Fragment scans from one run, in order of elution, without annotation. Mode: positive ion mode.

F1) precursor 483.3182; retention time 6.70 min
133.104  35;
149.102  32;
151.078  37;
185.138  41;
308.296  501;
309.300  170;
333.241  198;
397.271  80;
423.324  65;
446.286  48;
446.800  37;
481.252  69;
481.330  999

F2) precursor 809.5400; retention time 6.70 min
131.075  421;
351.250  153;
483.310  381;
484.314  146;
737.501  999;
738.510  323

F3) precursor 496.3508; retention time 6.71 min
86.102  51;
104.112  250;
125.004  72;
184.077  999;
185.080  65;
258.112  22;
313.277  57;
478.331  34

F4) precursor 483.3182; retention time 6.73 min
184.076  74;
308.298  212;
309.302  119;
333.177  46;
333.242  64;
409.307  39;
423.324  54;
425.230  43;
446.283  48;
464.285  41;
480.278  60;
481.239  47;
481.331  999

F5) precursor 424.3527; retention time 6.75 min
81.076  85;
85.034  999;
121.106  73;
123.121  89;
144.105  149;
149.100  621;
151.080  112;
189.133  215;
191.111  78;
203.145  82;
317.179  71;
335.191  447;
336.197  83;
353.204  277

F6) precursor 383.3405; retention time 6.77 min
95.091  401;
107.091  430;
131.090  439;
133.105  715;
135.121  354;
145.105  829;
147.121  674;
157.105  999;
159.120  984;
161.137  395;
173.135  418;
199.152  391;
335.190  365;
365.321  623

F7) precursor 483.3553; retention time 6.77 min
137.099  57;
157.102  59;
189.131  77;
308.296  335;
333.245  115;
339.294  59;
397.273  82;
463.278  78;
465.328  77;
481.228  84;
481.328  999

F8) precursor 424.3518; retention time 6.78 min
85.034  455;
95.091  90;
119.089  90;
121.106  105;
135.119  105;
144.105  89;
149.100  999;
149.138  90;
150.105  97;
151.079  137;
189.131  440;
203.144  149;
335.192  247;
353.203  150

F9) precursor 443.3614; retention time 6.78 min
123.121  78;
133.107  140;
135.122  108;
149.100  999;
150.102  161;
151.079  287;
161.134  72;
165.094  237;
175.116  177;
189.130  579;
190.131  85;
191.110  139;
203.147  163;
425.342  143

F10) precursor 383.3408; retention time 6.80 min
81.076  325;
95.090  438;
105.075  350;
107.090  393;
109.106  403;
131.089  405;
133.105  559;
135.120  410;
145.105  999;
147.121  656;
157.105  980;
159.121  869;
173.136  398;
365.322  457

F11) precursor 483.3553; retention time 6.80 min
95.092  57;
121.106  56;
147.121  59;
188.075  85;
308.298  219;
309.306  61;
333.243  74;
339.296  111;
427.289  53;
463.281  77;
465.338  64;
480.268  107;
481.299  899;
481.328  999

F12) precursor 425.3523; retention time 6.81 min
85.034  339;
135.122  79;
145.102  74;
147.123  124;
149.100  999;
150.104  135;
159.121  73;
175.115  120;
189.130  323;
190.136  74;
203.148  129;
309.258  76;
337.205  93;
355.221  113

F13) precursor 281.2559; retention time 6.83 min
69.075  249;
79.060  258;
81.074  831;
83.091  331;
95.090  999;
97.107  236;
105.074  280;
107.090  400;
109.106  704;
119.090  391;
121.107  326;
133.105  529;
147.122  447;
149.137  315

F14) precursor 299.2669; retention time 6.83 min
81.075  725;
83.091  552;
93.075  356;
95.090  999;
97.105  383;
107.089  417;
109.106  576;
119.089  299;
121.105  529;
133.106  579;
135.121  340;
147.121  534;
149.137  380;
161.137  416

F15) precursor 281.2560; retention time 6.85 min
69.075  363;
81.075  729;
83.091  405;
91.059  385;
93.075  441;
95.090  999;
97.106  380;
105.075  426;
107.090  391;
109.105  730;
119.090  393;
121.105  489;
133.105  651;
147.121  452

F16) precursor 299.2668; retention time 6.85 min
81.075  697;
83.091  424;
93.075  463;
95.090  999;
97.106  408;
105.074  283;
107.090  421;
109.106  699;
119.090  455;
121.106  473;
133.106  533;
135.120  470;
147.120  439;
149.137  280

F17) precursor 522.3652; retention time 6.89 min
86.102  42;
103.080  23;
104.112  204;
125.003  70;
131.075  56;
184.077  999;
185.080  37;
339.294  49;
504.346  32;
505.349  26;
519.305  25;
522.359  203

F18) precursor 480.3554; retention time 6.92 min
86.102  245;
104.112  721;
125.004  347;
149.101  95;
165.095  375;
181.029  328;
184.077  999;
205.126  104;
231.139  105;
240.103  313;
333.244  84;
337.208  207;
355.219  193;
356.150  113

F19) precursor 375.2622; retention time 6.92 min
109.106  41;
123.048  70;
123.086  83;
149.064  45;
150.071  42;
151.079  999;
152.083  105;
163.078  97;
177.095  89;
189.095  48;
191.110  259;
205.126  89;
337.207  77;
355.220  49

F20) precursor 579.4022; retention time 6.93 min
135.121  98;
141.022  502;
147.121  91;
161.136  96;
187.151  124;
201.167  91;
241.198  224;
255.213  176;
259.209  159;
283.245  83;
367.338  999;
368.341  310;
385.348  549;
386.352  158

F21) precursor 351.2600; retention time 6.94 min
98.980  845;
116.989  296;
121.106  146;
134.999  235;
145.106  124;
159.122  138;
172.978  210;
187.149  112;
190.990  456;
209.000  190;
232.999  183;
255.216  122;
335.168  109;
349.236  999

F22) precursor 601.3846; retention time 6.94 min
141.021  41;
163.004  71;
165.095  57;
181.014  83;
199.025  848;
200.028  48;
217.035  466;
245.230  42;
263.240  70;
369.352  61;
425.340  999;
426.344  301;
427.350  57;
599.371  58

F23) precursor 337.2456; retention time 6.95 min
123.048  999;
124.051  85;
137.063  59;
149.062  31;
163.080  68;
177.095  24;
261.102  35;
277.218  73;
301.158  41;
305.213  104;
319.198  70

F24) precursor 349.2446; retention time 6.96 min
95.089  162;
98.980  999;
116.991  539;
123.047  170;
147.121  174;
151.081  610;
152.082  177;
159.117  177;
161.132  188;
172.977  211;
190.990  484;
209.002  273;
241.200  157;
337.204  253

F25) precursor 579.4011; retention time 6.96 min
141.022  437;
147.121  88;
159.032  99;
187.152  117;
201.167  88;
203.183  92;
241.198  240;
255.214  163;
257.228  86;
259.209  190;
367.338  999;
368.341  299;
385.350  599;
386.351  174

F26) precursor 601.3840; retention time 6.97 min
141.023  49;
149.134  47;
163.004  76;
165.095  202;
181.015  69;
199.025  814;
217.035  428;
218.037  46;
263.240  49;
341.126  57;
369.354  70;
425.341  999;
426.345  297;
599.368  53

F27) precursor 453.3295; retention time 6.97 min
95.091  83;
115.041  999;
119.090  94;
123.049  159;
135.121  104;
137.064  277;
145.105  88;
159.120  106;
165.094  155;
177.094  102;
191.111  119;
351.186  83;
355.220  163;
361.273  211

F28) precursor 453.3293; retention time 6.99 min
85.037  108;
95.092  127;
115.041  999;
133.107  126;
137.065  239;
147.124  92;
151.081  89;
165.092  345;
191.108  115;
205.127  112;
317.250  105;
321.216  91;
357.285  90;
361.275  235

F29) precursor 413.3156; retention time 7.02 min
107.090  94;
109.106  88;
123.122  109;
133.104  97;
135.121  157;
137.063  999;
147.121  177;
149.137  99;
151.079  90;
163.079  218;
177.094  761;
189.168  109;
191.109  235;
337.205  156

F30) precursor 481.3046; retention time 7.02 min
86.103  133;
104.111  308;
125.003  178;
165.095  361;
181.031  94;
184.077  348;
187.041  531;
224.092  112;
240.102  106;
315.230  147;
317.249  999;
318.252  220;
479.266  89;
479.311  97

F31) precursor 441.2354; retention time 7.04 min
93.076  179;
109.106  217;
133.105  269;
145.106  193;
147.120  190;
149.101  999;
149.135  186;
151.079  206;
159.123  175;
165.096  803;
189.132  345;
205.126  194;
231.140  193;
273.113  203

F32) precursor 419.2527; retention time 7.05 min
95.091  167;
107.091  132;
109.105  115;
119.089  127;
133.106  129;
147.121  154;
149.135  114;
175.154  112;
181.092  114;
195.102  120;
197.084  999;
231.103  146;
321.147  144;
399.324  189

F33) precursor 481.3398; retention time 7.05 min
104.114  175;
125.005  261;
161.139  155;
165.094  599;
184.077  498;
187.039  531;
205.127  135;
224.096  351;
240.102  131;
315.230  185;
317.249  999;
318.250  285;
479.276  188;
479.315  261

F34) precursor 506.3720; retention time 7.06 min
86.100  142;
104.112  555;
105.115  44;
125.004  360;
131.076  77;
181.029  298;
184.077  999;
189.127  41;
240.103  312;
503.356  80;
504.292  52;
504.353  47

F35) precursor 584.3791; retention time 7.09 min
83.090  74;
103.080  84;
117.095  183;
131.075  553;
175.146  77;
189.114  85;
201.098  83;
230.122  158;
299.142  302;
464.221  103;
548.356  999;
548.859  666;
549.358  203;
549.861  120

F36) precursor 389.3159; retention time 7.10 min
95.091  253;
107.089  303;
109.106  252;
119.091  264;
121.104  250;
133.106  381;
135.121  369;
147.120  448;
149.136  371;
161.137  428;
201.168  309;
215.182  297;
261.187  241;
371.297  999

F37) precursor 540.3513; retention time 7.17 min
103.043  518;
103.080  545;
117.095  417;
131.074  673;
162.912  353;
175.139  440;
303.139  445;
361.182  701;
419.228  413;
466.345  472;
477.270  472;
504.330  807;
504.829  999;
511.345  445

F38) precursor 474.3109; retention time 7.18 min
109.107  122;
131.075  208;
135.121  85;
151.080  185;
165.095  455;
181.084  108;
194.110  104;
201.102  185;
205.125  143;
230.121  140;
261.144  120;
438.291  999;
438.790  483;
439.302  160

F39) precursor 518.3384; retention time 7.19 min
95.088  312;
103.041  444;
117.095  608;
131.077  333;
375.200  329;
433.235  662;
482.312  974;
482.820  756;
489.323  485;
491.278  465;
515.321  510;
515.368  999;
516.375  843

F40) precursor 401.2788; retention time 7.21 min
95.089  43;
109.107  39;
121.106  43;
135.085  37;
135.122  117;
137.064  104;
147.119  49;
149.134  52;
151.079  999;
152.081  115;
177.095  108;
191.110  382;
192.113  46;
205.124  126

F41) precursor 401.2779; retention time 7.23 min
95.089  39;
109.105  31;
121.105  50;
123.085  34;
135.120  60;
137.062  55;
149.137  49;
151.080  999;
152.084  133;
161.135  37;
177.096  111;
191.110  353;
192.114  39;
205.126  141

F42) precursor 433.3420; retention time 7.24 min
109.106  76;
135.122  90;
145.106  79;
147.122  168;
149.135  81;
159.122  102;
161.136  188;
255.213  999;
256.218  251;
273.225  742;
274.228  201;
357.281  84;
413.344  107;
415.323  191

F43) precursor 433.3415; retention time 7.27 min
95.090  86;
107.090  105;
109.106  133;
121.105  101;
147.120  164;
159.120  122;
161.137  176;
175.152  126;
255.215  938;
256.220  202;
273.224  999;
274.224  128;
413.351  128;
415.324  193

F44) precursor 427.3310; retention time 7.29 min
109.106  40;
121.106  44;
123.084  44;
135.086  46;
135.121  59;
151.080  999;
152.083  91;
165.095  46;
175.116  61;
191.110  225;
205.127  116;
339.223  192;
357.234  125;
375.243  42

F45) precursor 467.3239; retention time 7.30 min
149.100  31;
151.079  160;
152.084  31;
167.113  42;
193.125  56;
194.132  33;
261.187  27;
315.226  31;
317.247  999;
318.251  211;
319.253  27;
464.307  60;
465.296  114

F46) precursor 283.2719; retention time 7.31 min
69.076  384;
79.060  321;
83.091  759;
93.075  697;
95.091  701;
97.069  501;
97.106  639;
107.090  886;
109.105  478;
121.106  950;
135.121  999;
139.116  403;
149.136  737;
163.152  356

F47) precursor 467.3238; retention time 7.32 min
149.099  40;
151.078  89;
152.083  41;
194.132  46;
233.143  34;
295.172  31;
317.248  999;
318.249  138;
465.223  24;
465.298  90

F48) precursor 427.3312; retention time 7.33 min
109.106  29;
123.085  28;
123.121  28;
135.121  58;
151.079  999;
152.083  94;
165.096  56;
177.094  52;
191.110  230;
192.112  35;
203.111  29;
205.126  128;
339.222  107;
357.233  99

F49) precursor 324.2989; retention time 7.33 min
67.060  220;
79.060  251;
81.075  777;
93.075  230;
95.090  999;
107.089  252;
109.106  566;
119.089  208;
121.104  196;
123.121  223;
135.122  195;
293.214  206;
306.282  919;
307.271  241

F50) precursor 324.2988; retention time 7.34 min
62.067  270;
67.060  248;
79.059  216;
81.076  745;
91.059  236;
93.075  317;
95.090  999;
107.090  286;
109.106  552;
123.122  212;
133.105  240;
147.120  193;
306.282  984;
307.268  215

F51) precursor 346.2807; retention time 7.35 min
121.107  999

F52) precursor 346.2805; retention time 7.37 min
98.979  531;
151.079  999

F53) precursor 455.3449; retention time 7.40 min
93.074  91;
95.090  99;
109.106  148;
115.042  999;
119.087  110;
135.119  192;
151.078  95;
159.123  134;
165.096  214;
167.114  116;
199.136  90;
363.293  148;
364.291  117;
453.261  110

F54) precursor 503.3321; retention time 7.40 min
103.080  74;
131.075  327;
230.121  125;
288.158  82;
403.230  86;
447.293  73;
461.293  72;
467.313  999;
467.813  749;
468.315  384;
468.817  96;
500.372  189;
501.340  262;
501.393  139

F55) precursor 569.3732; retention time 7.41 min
103.045  527;
117.094  999;
157.126  348;
165.096  353;
175.138  365;
303.143  481;
361.188  333;
371.251  342;
419.229  657;
477.266  524;
533.355  501;
535.314  524;
540.360  652;
540.863  704

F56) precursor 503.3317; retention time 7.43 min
103.080  85;
131.073  184;
415.190  45;
461.269  71;
467.311  999;
467.814  662;
468.316  233;
500.383  99;
501.348  204

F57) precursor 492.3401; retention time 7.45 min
103.079  233;
117.099  267;
131.074  999;
149.137  264;
165.097  334;
345.188  225;
403.228  236

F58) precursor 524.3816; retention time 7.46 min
86.101  29;
104.111  231;
117.095  25;
125.006  50;
175.134  26;
184.077  999;
185.080  84;
258.116  32;
341.304  40;
489.322  46;
496.333  58;
506.365  40;
507.362  22;
522.334  24

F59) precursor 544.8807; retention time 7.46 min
103.045  372;
104.111  384;
117.095  501;
317.162  315;
375.202  473;
433.240  530;
487.279  999;
508.346  320;
511.834  376;
518.338  396;
519.335  514;
543.314  417;
543.375  320

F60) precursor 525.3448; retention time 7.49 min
86.102  37;
104.112  293;
117.098  31;
125.005  80;
184.077  999;
185.079  51;
258.116  29;
341.305  59;
389.216  47;
496.331  49;
496.838  49;
505.306  31;
506.357  47;
507.368  27

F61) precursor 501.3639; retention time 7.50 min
87.053  112;
309.243  128;
461.269  121;
467.311  398;
467.824  152;
498.364  273;
499.375  999

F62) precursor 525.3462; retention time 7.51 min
86.102  60;
104.111  257;
117.060  51;
125.003  72;
184.078  999;
185.081  77;
258.113  47;
331.172  63;
341.311  60;
389.216  69;
496.332  99;
496.838  64;
506.365  35;
523.336  53

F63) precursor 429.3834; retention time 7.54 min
109.104  32;
119.091  32;
135.123  43;
137.101  68;
145.106  30;
151.080  49;
159.121  34;
163.080  49;
163.151  41;
165.095  999;
166.098  108;
201.170  28;
205.126  62;
427.354  33

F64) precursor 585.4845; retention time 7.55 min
95.092  98;
121.105  103;
123.122  98;
131.075  134;
161.136  93;
165.095  99;
243.216  95;
261.224  255;
279.234  999;
280.237  221;
297.244  184;
547.349  140;
583.358  467;
583.863  205

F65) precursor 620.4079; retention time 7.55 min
103.044  149;
103.078  201;
117.096  714;
131.075  999;
175.136  188;
321.238  273;
353.201  178;
477.986  158;
540.013  567;
558.008  186;
584.385  945;
584.886  473;
585.384  295;
617.399  238

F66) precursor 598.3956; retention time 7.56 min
103.080  154;
117.096  510;
131.076  582;
175.138  303;
233.178  238;
279.235  173;
371.255  169;
462.267  250;
562.372  999;
562.874  847;
563.377  431;
569.390  195;
569.878  173;
595.291  164

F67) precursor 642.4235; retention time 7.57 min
103.046  192;
115.080  167;
117.096  457;
133.088  192;
165.096  719;
175.137  478;
199.022  147;
233.178  197;
333.152  146;
391.189  216;
449.232  186;
469.365  999;
470.372  264;
606.360  143

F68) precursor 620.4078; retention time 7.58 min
117.095  945;
131.073  737;
157.102  504;
175.137  799;
313.204  816;
347.166  583;
463.247  612;
540.003  845;
579.352  570;
584.386  999;
585.395  795;
591.400  558;
591.893  550;
617.399  753

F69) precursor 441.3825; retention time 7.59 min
95.091  346;
107.091  270;
119.090  321;
133.105  284;
135.121  280;
149.137  288;
159.121  318;
161.137  336;
163.152  443;
165.095  999;
175.151  303;
189.168  318;
203.182  398;
215.183  327

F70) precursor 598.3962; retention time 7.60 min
81.038  182;
103.042  362;
117.096  999;
131.075  280;
157.126  291;
175.136  484;
361.190  175;
419.226  409;
429.291  185;
477.266  196;
535.309  203;
562.873  219;
569.382  301;
569.887  250

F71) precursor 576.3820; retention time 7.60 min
87.049  361;
103.043  376;
117.095  999;
131.074  359;
175.137  642;
233.177  405;
313.201  250;
317.164  258;
375.200  315;
540.359  699;
540.858  535;
547.362  352;
549.329  267;
574.386  235

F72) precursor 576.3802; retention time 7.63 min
103.043  583;
117.095  872;
131.076  617;
157.124  506;
175.136  934;
276.070  980;
375.205  999;
433.243  788;
491.279  471;
492.291  459;
540.858  534;
547.368  782;
547.869  813;
549.318  506

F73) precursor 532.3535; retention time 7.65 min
103.078  87;
131.075  175;
201.098  89;
331.218  43;
496.333  999;
496.831  776;
497.335  147;
497.842  44;
530.350  41

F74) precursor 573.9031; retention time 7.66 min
103.043  401;
117.095  999;
157.109  282;
161.086  272;
175.136  375;
233.176  258;
253.219  419;
317.161  266;
375.205  407;
433.241  556;
491.280  315;
547.367  606;
549.330  354;
570.377  266

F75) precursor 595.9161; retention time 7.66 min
103.045  475;
117.095  999;
131.075  484;
157.127  541;
175.137  731;
311.216  414;
361.187  471;
462.268  480;
477.264  528;
535.305  599;
569.383  493;
569.879  436;
592.387  440;
593.351  480

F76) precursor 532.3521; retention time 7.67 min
103.081  88;
117.097  88;
131.074  278;
496.332  999;
496.833  776;
497.331  309;
529.343  87

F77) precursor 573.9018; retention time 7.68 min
103.045  397;
117.093  622;
157.128  443;
175.139  400;
217.199  478;
253.220  323;
371.239  385;
433.241  447;
491.289  474;
492.290  610;
545.377  350;
547.367  999;
547.871  412;
570.383  385

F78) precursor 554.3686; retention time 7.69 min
99.086  528;
115.079  495;
117.057  471;
117.095  585;
145.091  424;
175.137  666;
389.207  609;
447.272  452;
518.341  614;
525.354  999;
525.857  823;
526.357  562

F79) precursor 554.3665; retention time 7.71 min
87.049  289;
117.059  260;
117.094  714;
175.099  275;
175.138  313;
184.077  226;
331.174  292;
389.223  267;
389.255  301;
447.257  501;
505.303  413;
505.338  280;
525.356  999;
525.845  384

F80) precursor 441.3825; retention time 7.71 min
93.076  165;
95.090  135;
107.089  233;
109.104  179;
119.090  200;
133.105  265;
135.120  254;
147.120  342;
151.079  135;
159.121  144;
161.135  215;
165.095  999;
203.184  148;
205.126  174

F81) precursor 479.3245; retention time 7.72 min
89.065  283;
133.089  183;
165.093  424;
187.042  196;
205.126  228;
327.194  999;
395.257  290

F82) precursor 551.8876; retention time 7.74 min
117.062  187;
117.094  323;
175.140  238;
389.216  374;
447.260  272;
505.307  472;
506.304  200;
525.352  999;
525.853  164;
548.867  160

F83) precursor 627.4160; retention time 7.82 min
103.045  281;
117.096  999;
157.107  359;
175.137  743;
233.176  236;
313.203  248;
335.194  334;
361.183  335;
419.230  448;
477.266  423;
535.317  324;
593.346  253;
598.402  403;
598.900  299

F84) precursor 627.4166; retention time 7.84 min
99.085  331;
117.096  999;
157.108  342;
175.136  828;
233.177  321;
255.159  344;
361.183  435;
389.254  697;
419.225  894;
477.273  705;
535.313  353;
593.355  680;
598.407  486;
599.407  321

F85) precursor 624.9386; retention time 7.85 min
103.044  97;
117.096  230;
157.106  88;
175.138  141;
361.185  70;
477.269  82;
535.310  77;
540.007  73;
593.348  92;
598.401  93;
621.414  77;
621.905  64;
622.028  999;
623.030  177

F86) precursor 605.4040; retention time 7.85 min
87.048  145;
103.043  230;
108.091  167;
117.096  433;
157.126  190;
165.095  999;
175.135  316;
233.175  136;
313.202  156;
375.199  296;
433.239  240;
491.283  173;
549.329  148;
576.392  252

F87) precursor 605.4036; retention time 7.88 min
81.036  173;
103.043  293;
117.095  263;
165.095  999;
175.138  319;
313.197  184;
317.158  171;
375.201  451;
389.250  196;
433.240  382;
491.282  244;
549.321  171;
576.389  276;
603.393  169

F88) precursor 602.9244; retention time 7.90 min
103.042  782;
115.082  402;
117.094  999;
157.126  405;
165.095  361;
175.139  525;
233.179  411;
375.201  628;
389.251  311;
433.244  594;
542.693  430;
576.386  698;
576.895  572;
599.402  434

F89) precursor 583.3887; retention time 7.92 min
117.060  350;
117.095  746;
157.106  234;
175.136  535;
176.137  226;
313.162  236;
313.196  276;
389.217  769;
389.253  394;
447.255  713;
505.294  477;
554.380  999;
554.877  927;
563.337  415

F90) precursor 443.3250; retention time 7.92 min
95.089  47;
107.090  36;
109.105  50;
147.118  47;
149.100  50;
151.079  999;
152.083  111;
163.116  41;
165.095  81;
177.095  88;
191.110  276;
203.111  46;
205.125  244;
206.133  38

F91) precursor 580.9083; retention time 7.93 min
117.060  616;
117.095  669;
157.107  381;
175.137  582;
233.178  294;
313.200  231;
331.180  243;
389.217  417;
389.255  453;
447.262  421;
505.295  362;
554.380  999;
554.878  425;
563.342  343

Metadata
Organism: Mus musculus
MS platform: impact
Preparation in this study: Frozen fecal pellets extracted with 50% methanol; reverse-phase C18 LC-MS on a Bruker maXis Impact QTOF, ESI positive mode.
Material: feces
Treatment: uninfected control
Time: day 64 post-infection
Health: healthy
Method: LC-MS C18 positive ESI, maXis Impact
Infection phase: post
Latitude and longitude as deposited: 32.84 N, 117.26 W
Extract: 50% methanol
Repository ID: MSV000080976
